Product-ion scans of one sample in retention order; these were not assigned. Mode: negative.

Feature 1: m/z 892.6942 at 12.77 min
• 96.960: 1000
• 836.670: 490
• 890.899: 437

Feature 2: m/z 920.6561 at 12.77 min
• 860.687: 9
• 920.643: 1000

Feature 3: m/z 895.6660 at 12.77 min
• 836.667: 6
• 895.664: 1000

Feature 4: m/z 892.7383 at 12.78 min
• 96.960: 14
• 892.739: 1000

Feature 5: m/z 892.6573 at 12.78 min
• 96.960: 10
• 891.129: 5
• 892.648: 1000

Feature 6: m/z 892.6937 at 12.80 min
• 96.959: 12
• 892.700: 1000

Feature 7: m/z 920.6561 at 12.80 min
• 860.686: 11
• 861.692: 6
• 920.644: 1000

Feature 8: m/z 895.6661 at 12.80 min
• 894.610: 38
• 894.664: 1000
• 894.788: 42
• 894.959: 13
• 895.062: 11
• 895.135: 6
• 895.261: 6
• 895.338: 7
• 895.438: 6
• 895.542: 7
• 895.610: 48
• 895.664: 870
• 895.787: 22
• 895.961: 10
• 896.064: 8
• 896.137: 6

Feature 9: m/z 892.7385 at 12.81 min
• 96.959: 10
• 892.739: 1000

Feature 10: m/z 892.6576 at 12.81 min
• 96.959: 11
• 891.065: 5
• 892.647: 1000

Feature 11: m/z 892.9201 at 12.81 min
• 96.960: 22
• 891.345: 8
• 892.916: 1000

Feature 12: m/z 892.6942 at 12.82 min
• 96.960: 1000

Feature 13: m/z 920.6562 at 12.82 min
• 860.684: 10
• 861.689: 7
• 920.645: 1000

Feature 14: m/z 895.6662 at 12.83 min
• 96.960: 6
• 862.559: 6
• 895.664: 1000

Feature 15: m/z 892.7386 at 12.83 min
• 96.960: 13
• 891.220: 6
• 892.739: 1000

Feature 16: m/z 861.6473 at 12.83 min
• 619.590: 37
• 620.592: 95
• 621.596: 35
• 798.648: 33
• 799.653: 96
• 800.657: 1000
• 800.826: 40
• 801.661: 544
• 802.664: 136
• 803.668: 32
• 861.645: 268

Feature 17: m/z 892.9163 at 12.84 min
• 96.960: 1000

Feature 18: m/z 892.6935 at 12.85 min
• 96.960: 1000

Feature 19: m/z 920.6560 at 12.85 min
• 860.685: 7
• 920.654: 1000

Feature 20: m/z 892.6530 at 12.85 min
• 96.960: 6
• 892.648: 1000

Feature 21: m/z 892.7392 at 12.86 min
• 96.960: 13
• 892.740: 1000

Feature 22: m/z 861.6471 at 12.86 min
• 619.589: 37
• 620.592: 82
• 621.596: 31
• 798.648: 29
• 799.653: 106
• 800.656: 1000
• 800.851: 20
• 801.661: 517
• 801.832: 25
• 802.665: 116
• 803.666: 24
• 861.646: 220

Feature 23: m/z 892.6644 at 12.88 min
• 96.960: 24
• 892.675: 1000

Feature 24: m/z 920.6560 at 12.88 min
• 860.686: 6
• 920.654: 1000

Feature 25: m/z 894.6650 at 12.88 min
• 96.960: 17
• 862.556: 11
• 894.653: 1000

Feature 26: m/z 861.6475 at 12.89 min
• 619.587: 38
• 620.592: 93
• 621.598: 22
• 798.649: 38
• 799.652: 98
• 800.656: 1000
• 800.831: 48
• 801.659: 505
• 802.663: 97
• 861.646: 236

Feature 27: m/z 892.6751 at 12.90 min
• 96.960: 1000
• 799.653: 1000

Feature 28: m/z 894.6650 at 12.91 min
• 96.960: 11
• 862.553: 6
• 894.664: 1000

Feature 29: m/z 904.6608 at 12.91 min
• 904.659: 1000
• 904.814: 19

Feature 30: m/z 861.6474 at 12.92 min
• 619.589: 35
• 620.593: 91
• 621.594: 23
• 798.647: 38
• 799.653: 102
• 800.656: 1000
• 800.842: 33
• 801.660: 485
• 802.663: 113
• 861.646: 176
